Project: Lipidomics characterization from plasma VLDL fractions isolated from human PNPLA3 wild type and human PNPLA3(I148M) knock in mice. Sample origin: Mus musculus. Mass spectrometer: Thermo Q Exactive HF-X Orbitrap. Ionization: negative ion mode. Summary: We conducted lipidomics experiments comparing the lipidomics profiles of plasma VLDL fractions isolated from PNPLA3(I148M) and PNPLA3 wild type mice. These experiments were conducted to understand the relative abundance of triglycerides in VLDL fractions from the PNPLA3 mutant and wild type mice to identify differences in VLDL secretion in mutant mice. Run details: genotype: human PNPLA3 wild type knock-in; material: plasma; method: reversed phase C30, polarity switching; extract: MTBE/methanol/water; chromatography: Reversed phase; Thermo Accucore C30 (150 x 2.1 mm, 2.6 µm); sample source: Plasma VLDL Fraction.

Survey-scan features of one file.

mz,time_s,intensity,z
242.1764,1694,6.2e4,-
356.8882,1696,5.7e4,-
343.9954,1696,5.3e4,-
248.9494,1697,1.4e5,-
249.9641,1700,5.8e4,-
481.9235,1702,5.0e4,-
248.8286,1703,5.7e4,-
348.8826,1703,5.2e4,-
514.8937,1704,5.3e4,-
249.1188,1707,6.2e4,-
243.0604,1707,5.1e4,-
248.7300,1707,5.8e4,-
224.8782,1708,6.4e4,-
236.9293,1712,1.9e5,-
246.8528,1712,1.0e5,-
248.8503,1712,8.6e4,-
273.0341,1712,8.1e4,-
304.9144,1712,8.1e4,-
349.8734,1715,7.2e4,-
346.8847,1715,5.4e4,-
236.9295,1717,2.1e5,-
250.9807,1717,7.3e4,-
214.8791,1717,6.5e4,-
356.9141,1717,5.6e4,-
224.8751,1718,9.0e4,-
281.0836,1719,7.2e4,-
331.9731,1720,5.1e4,-
346.9970,1722,5.5e4,-
390.8219,1723,6.3e4,-
248.7301,1724,6.0e4,-
312.0429,1725,5.1e4,-
224.8769,1727,9.0e4,-
239.0672,1729,5.6e4,-
